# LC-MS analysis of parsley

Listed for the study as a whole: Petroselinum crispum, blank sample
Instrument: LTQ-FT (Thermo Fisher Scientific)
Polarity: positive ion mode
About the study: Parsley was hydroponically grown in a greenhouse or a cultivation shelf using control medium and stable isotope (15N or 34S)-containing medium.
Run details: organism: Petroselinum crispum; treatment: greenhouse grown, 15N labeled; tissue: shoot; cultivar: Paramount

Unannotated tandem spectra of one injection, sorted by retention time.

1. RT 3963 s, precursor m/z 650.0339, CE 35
'271.069' '791'; '286.980' '182'; '301.185' '278'; '313.092' '221'; '321.359' '196'; '349.263' '436'; '377.028' '173'; '379.910' '187';
'393.265' '191'; '428.277' '156'; '480.243' '198'; '483.474' '190'; '504.972' '218'; '506.292' '344'; '537.269' '173'; '574.951' '156';
'605.401' '303'; '606.249' '162'; '608.602' '286'; '621.861' '167'; '631.143' '999'; '631.976' '522'

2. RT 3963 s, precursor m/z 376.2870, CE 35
'181.134' '114'; '188.106' '247'; '200.974' '114'; '203.186' '221'; '221.140' '137'; '225.976' '229'; '275.972' '102'; '298.939' '135';
'303.087' '136'; '313.070' '129'; '313.966' '158'; '316.351' '194'; '316.993' '178'; '327.218' '245'; '330.404' '224'; '331.377' '290';
'335.153' '383'; '340.926' '526'; '345.232' '119'; '356.058' '267'; '358.352' '999'; '359.419' '709'

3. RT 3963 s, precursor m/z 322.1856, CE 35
'78.952' '43'; '101.126' '60'; '111.055' '106'; '120.911' '36'; '179.150' '44'; '199.046' '43'; '205.076' '116'; '207.223' '89';
'213.053' '66'; '219.929' '80'; '228.186' '71'; '275.932' '111'; '277.222' '59'; '278.110' '43'; '286.055' '51'; '287.105' '42';
'292.212' '55'; '293.970' '67'; '295.214' '116'; '304.059' '999'; '305.144' '291'; '313.303' '51'

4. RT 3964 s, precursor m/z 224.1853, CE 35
'165.191' '34'; '178.138' '49'; '182.840' '999'; '192.132' '26'; '196.145' '50'; '206.187' '145'; '207.084' '622'; '208.079' '258';
'210.090' '30'

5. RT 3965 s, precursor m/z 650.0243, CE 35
'271.086' '972'; '301.159' '427'; '348.766' '261'; '350.289' '256'; '383.415' '166'; '445.728' '160'; '475.232' '216'; '476.452' '280';
'497.327' '198'; '518.211' '189'; '526.389' '182'; '576.313' '235'; '588.113' '146'; '599.165' '204'; '611.504' '153'; '613.267' '248';
'617.327' '178'; '618.440' '265'; '619.986' '155'; '631.276' '999'; '632.228' '599'; '637.856' '272'

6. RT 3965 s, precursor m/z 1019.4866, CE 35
'311.077' '483'; '312.142' '195'; '511.135' '41'; '530.588' '78'; '569.422' '62'; '624.431' '40'; '692.160' '147'; '710.305' '296';
'727.126' '60'; '728.350' '276'; '754.401' '62'; '782.366' '36'; '822.132' '90'; '839.620' '92'; '840.367' '222'; '858.160' '999';
'860.214' '34'; '872.185' '110'; '890.446' '328'; '944.446' '64'; '984.112' '65'; '1002.498' '297'

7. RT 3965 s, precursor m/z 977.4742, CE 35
'599.296' '22'; '649.595' '33'; '667.320' '539'; '685.358' '97'; '725.725' '21'; '733.220' '23'; '739.579' '23'; '779.651' '23';
'797.219' '118'; '815.315' '999'; '829.428' '78'; '847.363' '67'; '958.936' '34'; '959.550' '58'

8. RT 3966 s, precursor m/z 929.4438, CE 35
'645.375' '52'; '647.409' '27'; '677.407' '26'; '678.381' '63'; '679.433' '149'; '733.171' '22'; '750.578' '35'; '751.511' '56';
'767.265' '54'; '768.485' '275'; '769.424' '999'; '793.288' '23'; '811.341' '47'; '859.291' '25'; '877.386' '45'; '895.435' '58';
'913.369' '26'

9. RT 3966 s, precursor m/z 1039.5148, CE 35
'793.748' '37'; '841.067' '67'; '963.499' '21'; '1003.323' '406'; '1007.320' '28'; '1021.368' '999'; '1028.192' '102'

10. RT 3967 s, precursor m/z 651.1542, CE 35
'271.084' '999'; '433.119' '45'; '475.004' '24'; '519.111' '599'; '565.122' '67'; '633.202' '22'

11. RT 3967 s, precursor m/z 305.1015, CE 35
'203.012' '999'; '286.924' '23'

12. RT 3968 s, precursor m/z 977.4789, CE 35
'649.451' '58'; '667.320' '474'; '685.337' '107'; '739.516' '20'; '779.391' '39'; '797.397' '116'; '815.296' '999'; '829.194' '74';
'847.273' '84'; '901.369' '52'; '959.425' '63'

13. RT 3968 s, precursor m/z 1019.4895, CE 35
'311.111' '370'; '312.157' '111'; '473.166' '80'; '529.216' '61'; '530.506' '167'; '692.379' '124'; '709.473' '72'; '710.399' '115';
'727.834' '241'; '728.447' '128'; '782.206' '56'; '786.766' '68'; '827.167' '59'; '839.163' '97'; '840.397' '283'; '857.251' '287';
'858.184' '999'; '871.995' '65'; '890.473' '260'; '926.183' '71'; '944.592' '132'; '1002.413' '575'

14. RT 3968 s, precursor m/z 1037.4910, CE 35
'688.701' '28'; '715.668' '42'; '823.134' '25'; '841.075' '59'; '859.419' '35'; '969.608' '66'; '985.484' '53'; '995.791' '36';
'1003.428' '563'; '1014.805' '47'; '1021.327' '999'

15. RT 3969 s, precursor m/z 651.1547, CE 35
'271.066' '999'; '403.212' '31'; '433.126' '58'; '519.131' '642'; '565.019' '54'; '633.068' '23'

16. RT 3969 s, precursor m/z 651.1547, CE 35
'271.106' '837'; '272.083' '999'; '433.887' '53'; '476.083' '43'; '519.067' '194'; '520.104' '834'; '566.012' '63'; '603.324' '20';
'608.397' '34'; '634.062' '39'; '634.748' '28'

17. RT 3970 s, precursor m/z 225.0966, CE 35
'105.024' '39'; '109.128' '25'; '123.110' '47'; '127.075' '22'; '146.999' '46'; '148.951' '26'; '151.084' '43'; '161.019' '56';
'165.044' '117'; '167.058' '54'; '169.089' '31'; '177.025' '28'; '179.046' '201'; '181.033' '74'; '183.213' '128'; '183.913' '174';
'189.158' '147'; '195.085' '47'; '197.012' '145'; '207.001' '999'; '208.075' '96'; '209.063' '190'

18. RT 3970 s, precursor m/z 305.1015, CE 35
'202.977' '999'

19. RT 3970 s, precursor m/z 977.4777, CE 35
'650.433' '42'; '667.480' '201'; '668.367' '384'; '686.406' '159'; '797.485' '25'; '798.348' '106'; '815.424' '142'; '816.396' '999';
'829.278' '23'; '830.392' '63'; '848.351' '69'; '960.359' '125'

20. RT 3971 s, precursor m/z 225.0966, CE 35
'100.117' '30'; '104.934' '62'; '123.106' '45'; '126.871' '47'; '136.975' '45'; '147.056' '89'; '148.969' '54'; '150.985' '59';
'160.997' '51'; '162.961' '35'; '165.018' '244'; '169.096' '36'; '177.169' '30'; '179.011' '180'; '181.078' '87'; '182.987' '142';
'184.005' '237'; '189.096' '170'; '197.085' '230'; '207.051' '999'; '208.144' '101'; '209.015' '220'

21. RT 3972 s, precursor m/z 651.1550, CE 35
'271.042' '857'; '272.073' '830'; '313.192' '20'; '434.163' '36'; '476.259' '53'; '502.045' '23'; '519.024' '267'; '520.174' '999';
'565.257' '37'; '566.188' '150'; '634.124' '61'

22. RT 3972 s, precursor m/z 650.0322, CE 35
'241.125' '278'; '255.124' '241'; '267.159' '397'; '270.962' '361'; '279.199' '251'; '301.041' '639'; '324.088' '291'; '451.397' '272';
'469.388' '342'; '475.185' '539'; '487.337' '540'; '519.515' '489'; '531.240' '362'; '541.179' '450'; '557.712' '300'; '590.128' '399';
'593.357' '257'; '596.136' '321'; '605.668' '796'; '617.994' '400'; '631.168' '999'; '632.222' '424'

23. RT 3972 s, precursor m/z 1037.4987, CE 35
'348.980' '28'; '574.481' '32'; '745.482' '105'; '785.220' '58'; '855.589' '37'; '857.049' '38'; '875.510' '162'; '907.298' '79';
'932.802' '77'; '975.611' '47'; '977.005' '115'; '983.437' '112'; '1001.402' '159'; '1015.537' '96'; '1019.398' '999'

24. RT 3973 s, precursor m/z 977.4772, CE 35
'487.424' '22'; '650.409' '39'; '667.405' '177'; '668.402' '417'; '685.158' '71'; '685.769' '23'; '686.417' '109'; '740.331' '23';
'798.420' '119'; '815.450' '213'; '816.400' '999'; '829.231' '30'; '830.219' '54'; '847.839' '36'; '848.455' '71'; '894.531' '34';
'960.236' '65'

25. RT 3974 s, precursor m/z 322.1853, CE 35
'94.908' '75'; '110.954' '207'; '123.100' '43'; '140.946' '39'; '150.965' '63'; '226.903' '54'; '228.155' '38'; '261.908' '85';
'263.972' '70'; '277.001' '55'; '280.202' '37'; '280.964' '136'; '283.328' '122'; '286.216' '72'; '293.334' '38'; '294.193' '56';
'295.001' '166'; '302.846' '57'; '304.209' '999'; '305.103' '88'; '308.139' '83'; '312.739' '38'

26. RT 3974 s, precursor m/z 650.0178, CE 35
'237.091' '298'; '269.333' '469'; '271.209' '237'; '297.186' '327'; '301.148' '370'; '324.742' '474'; '372.300' '247'; '418.666' '292';
'452.513' '574'; '457.417' '297'; '502.310' '360'; '575.761' '226'; '603.973' '209'; '605.453' '319'; '613.428' '600'; '617.221' '662';
'618.319' '382'; '622.470' '337'; '631.408' '999'; '632.105' '535'; '632.797' '307'; '640.776' '311'

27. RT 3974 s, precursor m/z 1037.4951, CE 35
'311.100' '39'; '469.141' '48'; '793.862' '77'; '821.469' '70'; '829.417' '29'; '839.518' '83'; '875.517' '165'; '880.863' '165';
'885.467' '38'; '889.565' '29'; '939.448' '54'; '983.285' '39'; '1001.444' '315'; '1019.294' '999'

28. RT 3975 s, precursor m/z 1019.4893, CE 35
'311.094' '354'; '312.119' '73'; '313.119' '126'; '363.113' '40'; '462.254' '37'; '529.254' '59'; '609.265' '48'; '692.167' '38';
'693.427' '91'; '729.143' '101'; '783.468' '59'; '790.017' '38'; '841.345' '161'; '855.272' '46'; '859.114' '999'; '873.366' '49';
'890.223' '141'; '891.232' '287'; '945.382' '104'; '985.473' '39'; '1002.945' '49'; '1003.583' '170'

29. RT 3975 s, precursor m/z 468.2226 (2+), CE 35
'197.074' '204'; '245.680' '141'; '282.145' '231'; '326.178' '842'; '364.296' '187'; '387.035' '999'; '387.727' '253'; '390.464' '211';
'398.495' '528'; '410.187' '227'; '416.752' '170'; '423.975' '242'; '432.126' '205'; '441.034' '207'; '449.518' '509'; '450.525' '552';
'451.274' '441'; '541.452' '185'; '557.403' '139'; '651.467' '167'; '772.733' '275'; '773.412' '789'

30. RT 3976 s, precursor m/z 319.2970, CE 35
'265.265' '52'; '283.288' '405'; '301.259' '999'

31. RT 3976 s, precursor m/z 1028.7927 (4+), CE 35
'456.847' '449'; '519.257' '999'; '664.929' '729'; '774.832' '341'; '823.355' '340'; '866.219' '690'; '867.345' '205'; '899.271' '699';
'1167.297' '502'; '1222.127' '179'; '1225.618' '228'; '1283.024' '510'

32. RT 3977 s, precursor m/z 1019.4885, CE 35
'311.136' '213'; '312.126' '127'; '313.220' '108'; '363.278' '52'; '513.359' '77'; '591.207' '50'; '710.603' '120'; '711.533' '90';
'729.258' '185'; '785.559' '41'; '821.428' '41'; '829.287' '77'; '841.267' '142'; '857.335' '42'; '858.353' '248'; '859.337' '999';
'890.011' '191'; '891.250' '177'; '945.356' '85'; '985.304' '62'; '1003.251' '219'; '1007.491' '64'

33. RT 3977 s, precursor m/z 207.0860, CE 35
'68.971' '37'; '82.931' '25'; '88.992' '210'; '108.920' '42'; '110.960' '70'; '123.014' '31'; '128.981' '201'; '133.056' '452';
'145.018' '278'; '146.947' '214'; '149.105' '24'; '151.029' '798'; '160.996' '90'; '163.091' '44'; '165.085' '48'; '174.969' '30';
'176.064' '81'; '177.150' '62'; '178.986' '124'; '189.056' '999'; '190.869' '21'; '192.087' '31'

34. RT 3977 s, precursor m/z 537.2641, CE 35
'355.156' '72'; '373.246' '999'; '391.329' '37'; '519.234' '79'

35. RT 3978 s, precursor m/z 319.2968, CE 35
'265.317' '40'; '283.351' '436'; '301.262' '999'

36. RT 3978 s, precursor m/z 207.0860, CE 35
'82.924' '38'; '88.985' '170'; '98.926' '27'; '107.000' '29'; '109.011' '54'; '110.975' '82'; '123.105' '46'; '128.954' '223';
'133.006' '338'; '145.073' '278'; '146.956' '177'; '149.076' '56'; '151.105' '778'; '161.162' '68'; '165.150' '67'; '171.028' '39';
'176.011' '105'; '177.068' '77'; '179.080' '110'; '189.006' '999'; '191.199' '27'; '192.134' '28'

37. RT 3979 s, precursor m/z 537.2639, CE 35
'267.231' '21'; '327.406' '21'; '355.318' '102'; '372.225' '24'; '373.283' '999'; '391.203' '43'; '519.168' '71'

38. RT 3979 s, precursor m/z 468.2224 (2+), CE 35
'192.991' '147'; '220.147' '105'; '271.251' '229'; '326.167' '525'; '345.259' '153'; '360.238' '109'; '375.407' '129'; '380.285' '232';
'387.002' '606'; '396.344' '205'; '408.240' '108'; '409.147' '135'; '410.511' '144'; '413.453' '101'; '422.292' '307'; '432.238' '125';
'439.994' '112'; '449.420' '125'; '450.355' '999'; '459.321' '343'; '547.869' '132'; '773.131' '182'

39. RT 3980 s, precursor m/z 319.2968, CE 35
'266.175' '39'; '284.329' '470'; '302.292' '999'

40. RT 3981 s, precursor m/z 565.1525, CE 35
'270.982' '999'; '403.167' '38'; '433.094' '448'; '546.817' '58'

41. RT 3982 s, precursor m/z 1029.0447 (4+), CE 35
'376.042' '199'; '432.342' '456'; '455.645' '427'; '461.232' '398'; '720.264' '244'; '803.596' '420'; '823.693' '243'; '875.249' '181';
'1092.516' '999'; '1328.634' '581'

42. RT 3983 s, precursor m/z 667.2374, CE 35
'287.071' '548'; '323.113' '507'; '325.346' '291'; '333.145' '252'; '373.222' '145'; '441.422' '170'; '453.432' '610'; '455.091' '258';
'485.022' '138'; '505.154' '999'; '519.034' '272'; '523.235' '156'; '534.726' '519'; '535.412' '354'; '577.500' '178'; '581.051' '213';
'593.466' '256'; '598.976' '161'; '607.562' '164'; '623.227' '449'; '635.364' '468'; '649.145' '854'

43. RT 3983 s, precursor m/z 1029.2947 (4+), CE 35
'298.116' '471'; '494.553' '471'; '503.483' '336'; '677.404' '462'; '803.466' '282'; '825.461' '314'; '866.318' '961'; '880.728' '284';
'900.140' '470'; '982.841' '721'; '1075.784' '421'; '1077.460' '999'; '1113.540' '919'; '1384.098' '364'

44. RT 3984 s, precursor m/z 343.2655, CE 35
'240.238' '26'; '307.281' '45'; '314.331' '35'; '325.231' '999'

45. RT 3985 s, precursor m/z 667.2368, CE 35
'287.113' '999'; '291.082' '136'; '305.322' '230'; '377.290' '157'; '411.331' '157'; '453.446' '360'; '455.337' '464'; '468.017' '165';
'492.493' '168'; '505.035' '914'; '519.273' '239'; '535.187' '266'; '540.345' '204'; '549.444' '136'; '584.106' '213'; '585.304' '182';
'609.300' '154'; '617.442' '269'; '623.183' '273'; '631.151' '185'; '649.188' '944'; '658.777' '189'

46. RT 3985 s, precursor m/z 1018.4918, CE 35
'307.251' '78'; '310.107' '349'; '461.370' '202'; '529.451' '52'; '606.055' '58'; '690.198' '77'; '691.236' '42'; '708.250' '64';
'711.394' '46'; '726.425' '71'; '727.481' '76'; '752.302' '46'; '755.747' '49'; '820.220' '41'; '838.152' '297'; '852.639' '47';
'856.264' '999'; '888.389' '57'; '897.761' '43'; '942.314' '82'; '981.831' '83'; '1000.298' '435'

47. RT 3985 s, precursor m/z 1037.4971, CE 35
'431.182' '66'; '631.722' '44'; '651.333' '161'; '785.810' '186'; '827.707' '175'; '836.109' '48'; '840.855' '195'; '861.314' '35';
'890.609' '210'; '891.234' '253'; '994.479' '48'; '1002.270' '999'; '1015.056' '210'; '1020.043' '271'

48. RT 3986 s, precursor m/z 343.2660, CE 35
'307.222' '41'; '314.336' '32'; '325.219' '999'

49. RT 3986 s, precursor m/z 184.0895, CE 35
'69.006' '29'; '86.056' '33'; '105.064' '27'; '111.851' '44'; '129.862' '140'; '137.964' '39'; '141.969' '112'; '142.871' '137';
'148.024' '539'; '165.935' '999'

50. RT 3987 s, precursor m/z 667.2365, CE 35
'307.079' '379'; '320.186' '184'; '323.355' '199'; '324.362' '217'; '345.084' '327'; '350.848' '238'; '432.518' '400'; '455.078' '301';
'483.490' '291'; '505.398' '999'; '506.181' '722'; '522.343' '199'; '565.930' '168'; '567.807' '282'; '584.134' '167'; '587.088' '310';
'624.223' '712'; '636.363' '255'; '641.259' '790'; '649.451' '583'; '650.263' '327'; '651.248' '307'

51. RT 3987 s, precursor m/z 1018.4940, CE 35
'310.055' '613'; '472.309' '66'; '511.352' '84'; '529.446' '67'; '550.278' '29'; '569.005' '54'; '690.428' '74'; '726.685' '45';
'770.192' '77'; '776.615' '53'; '808.364' '38'; '820.448' '175'; '838.363' '200'; '856.137' '999'; '870.506' '39'; '888.175' '224';
'889.351' '118'; '942.383' '72'; '943.359' '39'; '974.121' '31'; '982.088' '94'; '1000.415' '364'

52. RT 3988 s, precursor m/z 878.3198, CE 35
'259.294' '174'; '331.992' '175'; '520.379' '407'; '594.112' '260'; '689.572' '276'; '702.518' '588'; '709.749' '294'; '768.340' '366';
'777.740' '999'; '834.804' '884'; '842.200' '301'; '860.408' '301'

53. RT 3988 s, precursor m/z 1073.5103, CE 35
'601.306' '29'; '633.439' '201'; '659.422' '77'; '677.186' '46'; '694.854' '39'; '780.758' '105'; '781.476' '588'; '871.532' '21';
'893.352' '127'; '907.406' '42'; '911.282' '999'; '942.165' '21'; '943.361' '415'; '987.420' '30'; '997.560' '31'; '1055.183' '22'

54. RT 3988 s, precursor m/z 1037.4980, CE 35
'381.827' '311'; '461.471' '147'; '842.486' '108'; '855.624' '292'; '858.559' '70'; '867.801' '586'; '876.624' '195'; '911.933' '306';
'1002.223' '681'; '1015.338' '411'; '1019.165' '755'; '1019.996' '999'

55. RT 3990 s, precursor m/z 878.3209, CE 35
'378.324' '334'; '520.313' '432'; '521.457' '406'; '553.871' '168'; '563.698' '205'; '630.456' '150'; '685.978' '434'; '746.196' '999';
'761.500' '334'; '762.366' '323'; '801.657' '188'; '813.280' '744'; '814.035' '616'; '832.300' '340'; '834.236' '369'; '842.374' '249';
'860.523' '609'

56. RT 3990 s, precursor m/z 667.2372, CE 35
'286.263' '215'; '287.050' '238'; '292.282' '421'; '309.271' '232'; '335.341' '428'; '455.157' '490'; '456.781' '271'; '467.204' '250';
'494.056' '384'; '506.276' '183'; '535.517' '235'; '536.211' '392'; '542.329' '249'; '572.187' '183'; '608.466' '227'; '622.092' '219';
'632.415' '239'; '635.753' '230'; '637.454' '269'; '643.290' '276'; '649.509' '999'; '650.469' '480'

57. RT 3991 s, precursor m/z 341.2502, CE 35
'121.083' '26'; '134.986' '24'; '146.978' '21'; '209.184' '26'; '247.301' '52'; '283.234' '32'; '295.251' '21'; '305.243' '38';
'323.263' '999'

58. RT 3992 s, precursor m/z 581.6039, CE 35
'237.918' '227'; '259.276' '203'; '287.117' '557'; '301.370' '195'; '309.275' '179'; '374.158' '168'; '393.224' '210'; '417.149' '397';
'433.134' '184'; '449.122' '305'; '468.301' '196'; '481.324' '326'; '500.923' '170'; '516.970' '412'; '521.215' '202'; '527.077' '180';
'537.089' '240'; '545.281' '303'; '549.568' '245'; '551.333' '170'; '563.276' '999'; '564.186' '828'

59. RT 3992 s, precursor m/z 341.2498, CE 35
'120.996' '44'; '135.098' '30'; '137.089' '21'; '147.080' '36'; '209.088' '23'; '245.195' '20'; '283.196' '26'; '294.995' '23';
'299.244' '26'; '305.211' '40'; '313.164' '22'; '323.238' '999'

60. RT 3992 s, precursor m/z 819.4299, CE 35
'275.276' '259'; '309.071' '54'; '439.374' '217'; '451.309' '100'; '499.282' '194'; '502.853' '42'; '574.879' '56'; '595.090' '35';
'607.053' '91'; '625.480' '33'; '638.945' '72'; '653.195' '35'; '657.447' '123'; '658.491' '40'; '672.272' '51'; '685.072' '73';
'752.872' '52'; '772.656' '72'; '773.515' '54'; '775.248' '28'; '801.239' '999'; '803.886' '77'
